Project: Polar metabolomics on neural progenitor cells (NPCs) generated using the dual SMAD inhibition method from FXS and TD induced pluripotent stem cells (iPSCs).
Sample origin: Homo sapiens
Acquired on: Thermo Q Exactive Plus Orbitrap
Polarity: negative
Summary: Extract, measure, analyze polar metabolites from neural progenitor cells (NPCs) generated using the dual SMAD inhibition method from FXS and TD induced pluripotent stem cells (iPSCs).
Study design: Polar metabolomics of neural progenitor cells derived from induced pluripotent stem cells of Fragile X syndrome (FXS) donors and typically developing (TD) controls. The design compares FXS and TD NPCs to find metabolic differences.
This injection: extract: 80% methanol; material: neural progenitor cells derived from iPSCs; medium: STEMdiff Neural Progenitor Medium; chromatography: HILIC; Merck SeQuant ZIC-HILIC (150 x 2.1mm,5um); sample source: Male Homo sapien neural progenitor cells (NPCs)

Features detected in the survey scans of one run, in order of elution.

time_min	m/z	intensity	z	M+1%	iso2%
2.66	221.058	1.4e5	-	-	-
2.66	317.127	1.3e5	-	-	-
2.66	322.106	1.3e5	-	-	-
2.68	101.982	2.9e5	-	-	-
2.68	73.028	1.7e5	-	-	-
2.73	482.349	3.0e5	1	31	-
2.73	93.019	2.0e5	-	-	-
2.73	321.122	1.6e5	-	-	-
2.75	142.040	9.1e5	-	-	-
2.75	137.046	8.8e5	-	-	-
2.75	232.084	7.0e5	-	-	-
2.75	93.044	6.1e5	-	-	-
2.75	219.088	5.8e5	-	-	-
2.75	106.036	5.3e5	-	-	-
2.75	106.043	4.7e5	-	-	-
2.75	134.054	4.1e5	-	-	-
2.75	206.068	4.0e5	-	-	-
2.75	181.051	3.4e5	-	-	-
2.75	170.071	3.3e5	-	-	-
2.75	141.020	3.2e5	-	-	-
2.75	108.027	3.2e5	-	-	-
2.75	195.067	3.2e5	-	-	-
2.75	96.019	3.1e5	-	-	-
2.75	280.095	3.1e5	-	-	-
2.75	199.098	3.1e5	-	-	-
2.75	188.082	2.9e5	-	-	-
2.75	96.032	2.8e5	-	-	-
2.75	110.071	2.7e5	-	-	-
2.75	167.045	2.6e5	-	-	-
2.75	174.086	2.6e5	-	-	-
2.75	208.062	2.4e5	-	-	-
2.75	199.081	2.4e5	-	-	-
2.75	205.109	2.4e5	-	-	-
2.75	120.032	2.4e5	-	-	-
2.75	103.029	2.4e5	-	-	-
2.75	173.065	2.3e5	-	-	-
2.75	219.052	2.3e5	-	-	-
2.75	162.041	2.3e5	-	-	-
2.75	160.087	2.2e5	-	-	-
2.75	214.092	2.2e5	-	-	-
2.75	74.989	2.0e5	-	-	-
2.75	165.066	2.0e5	-	-	-
2.75	122.043	2.0e5	-	-	-
2.75	133.014	2.0e5	-	-	-
2.75	178.081	2.0e5	-	-	-
2.75	208.072	1.9e5	-	-	-
2.75	153.077	1.9e5	-	-	-
2.75	291.112	1.8e5	-	-	-
2.75	131.009	1.8e5	-	-	-
2.75	153.041	1.7e5	-	-	-
2.75	193.036	1.7e5	-	-	-
2.75	108.008	1.6e5	-	-	-
2.75	275.090	1.5e5	-	-	-
2.75	229.120	1.5e5	-	-	-
2.75	231.063	1.4e5	-	-	-
2.75	106.075	1.4e5	-	-	-
2.75	295.131	1.4e5	-	-	-
2.75	264.110	1.3e5	-	-	-
2.82	455.321	4.4e5	1	21	-
2.82	95.979	2.2e5	-	-	-
2.82	142.061	2.2e5	-	-	-
2.82	87.019	1.3e5	-	-	-
2.85	156.041	2.9e5	-	-	-
2.85	106.029	2.6e5	-	-	-
2.85	112.998	1.6e5	-	-	-
2.85	211.082	1.6e5	-	-	-
2.87	171.102	1.7e5	-	-	-
2.87	174.049	1.7e5	-	-	-
2.89	115.039	7.4e5	-	-	-
2.89	134.046	3.9e5	-	-	-
2.89	209.045	3.0e5	-	-	-
2.89	148.014	2.6e5	-	-	-
2.89	134.059	2.3e5	-	-	-
2.89	120.032	2.1e5	-	-	-
2.89	148.087	2.0e5	-	-	-
2.89	212.075	1.9e5	-	-	-
2.89	93.019	1.9e5	-	-	-
2.89	217.109	1.9e5	-	-	-
2.89	145.039	1.8e5	-	-	-
2.89	188.065	1.7e5	-	-	-
2.89	144.043	1.7e5	-	-	-
2.89	165.030	1.6e5	-	-	-
2.89	203.076	1.5e5	-	-	-
2.89	205.036	1.5e5	-	-	-
2.92	162.041	1.7e5	-	-	-
2.94	100.945	6.6e5	-	-	-
2.97	102.055	1.4e5	-	-	-
2.99	101.059	7.0e5	-	-	-
2.99	170.996	1.7e5	-	-	-
2.99	143.070	1.2e5	-	-	-
2.99	427.290	1.6e5	1	16	-
3.01	106.043	4.1e5	-	-	-
3.01	73.028	2.1e5	-	-	-
3.01	792.540	1.3e5	-	-	-
3.01	273.074	1.3e5	-	-	-
3.04	426.287	6.0e5	-	-	-
3.04	102.018	1.3e5	-	-	-
3.06	145.059	2.1e5	-	-	-
3.08	106.036	4.0e5	-	-	-
3.08	132.029	3.5e5	-	-	-
3.08	162.041	2.3e5	-	-	-
3.08	185.057	2.2e5	-	-	-
3.08	103.029	2.2e5	-	-	-
3.08	173.065	2.0e5	-	-	-
3.08	80.024	1.9e5	-	-	-
3.08	96.019	1.9e5	-	-	-
3.08	211.081	1.9e5	-	-	-
3.08	150.049	1.7e5	-	-	-
3.08	130.050	1.6e5	-	-	-
3.11	354.052	6.2e5	-	-	-
3.11	106.036	4.7e5	-	-	-
3.11	101.982	2.5e5	-	-	-
3.11	217.109	2.5e5	-	-	-
3.11	175.098	2.5e5	-	-	-
3.11	77.013	2.4e5	-	-	-
3.11	176.020	2.1e5	-	-	-
3.11	165.030	2.1e5	-	-	-
3.11	142.061	2.0e5	-	-	-
3.11	219.052	2.0e5	-	-	-
3.11	96.032	1.9e5	-	-	-
3.11	193.036	1.7e5	-	-	-
3.13	135.011	3.8e5	-	-	-
3.15	163.025	2.9e5	-	-	-
3.15	148.014	2.5e5	-	-	-
3.15	178.081	1.8e5	-	-	-
3.15	122.043	1.8e5	-	-	-
3.15	169.061	1.5e5	-	-	-
3.15	102.008	1.5e5	-	-	-
3.18	94.037	1.5e5	-	-	-
3.20	128.932	3.6e5	-	-	-
3.20	181.051	3.0e5	-	-	-
3.23	112.984	2.1e5	-	-	-
3.23	131.009	1.8e5	-	-	-
3.25	126.935	4.3e5	-	-	-
3.25	96.976	1.7e5	-	-	-
3.27	106.048	4.5e5	-	-	-
3.27	106.036	4.2e5	-	-	-
3.27	203.076	1.9e5	-	-	-
3.27	142.061	1.7e5	-	-	-
3.30	102.055	1.7e5	-	-	-
3.30	220.936	1.3e5	-	-	-
3.30	103.998	1.2e5	-	-	-
3.32	101.023	3.3e5	-	-	-
3.32	73.028	2.1e5	-	-	-
3.37	176.038	3.4e5	-	-	-
3.37	160.087	2.7e5	-	-	-
3.37	217.109	2.4e5	-	-	-
3.37	101.034	2.4e5	-	-	-
3.37	280.132	2.2e5	-	-	-
3.37	310.143	1.4e5	-	-	-
3.37	139.069	1.3e5	-	-	-
3.37	243.108	1.3e5	-	-	-
3.37	244.103	1.2e5	-	-	-
3.39	201.041	2.8e5	-	-	-
3.39	174.086	2.6e5	-	-	-
3.39	198.041	2.3e5	-	-	-
3.39	185.057	2.1e5	-	-	-
3.39	165.066	1.8e5	-	-	-
3.39	178.025	1.6e5	-	-	-
3.42	176.057	7.4e5	-	-	-
3.42	215.068	4.6e5	-	-	-
3.42	164.057	3.8e5	-	-	-
3.42	134.046	3.4e5	-	-	-
3.42	149.071	3.3e5	-	-	-
3.42	141.020	3.2e5	-	-	-
3.42	156.041	2.8e5	-	-	-
3.42	129.029	2.8e5	-	-	-
3.42	101.982	2.7e5	-	-	-
3.42	144.043	2.2e5	-	-	-
3.42	151.025	2.2e5	-	-	-
3.42	140.034	2.2e5	-	-	-
3.42	192.052	2.1e5	-	-	-
3.42	153.041	2.1e5	-	-	-
3.42	162.041	1.9e5	-	-	-
3.42	197.046	1.8e5	-	-	-
3.42	208.072	1.8e5	-	-	-
3.42	147.038	1.7e5	-	-	-
3.42	225.053	1.7e5	-	-	-
3.42	110.036	1.6e5	-	-	-
3.42	130.050	1.5e5	-	-	-
3.42	182.963	1.5e5	-	-	-
3.42	229.092	1.5e5	-	-	-
3.42	324.122	1.4e5	-	-	-
3.42	221.058	1.3e5	-	-	-
3.42	314.137	1.3e5	-	-	-
3.44	163.025	2.7e5	-	-	-
3.44	134.059	2.5e5	-	-	-
3.44	199.081	2.5e5	-	-	-
3.44	148.014	2.4e5	-	-	-
3.44	170.996	2.3e5	-	-	-
3.44	109.051	2.2e5	-	-	-
3.44	188.046	2.2e5	-	-	-
3.44	209.067	2.2e5	-	-	-
3.44	208.062	2.0e5	-	-	-
3.44	106.016	1.6e5	-	-	-
3.44	169.061	1.5e5	-	-	-
3.46	132.029	3.0e5	-	-	-
3.46	126.066	2.4e5	-	-	-
3.46	93.019	2.3e5	-	-	-
3.46	103.998	1.6e5	-	-	-
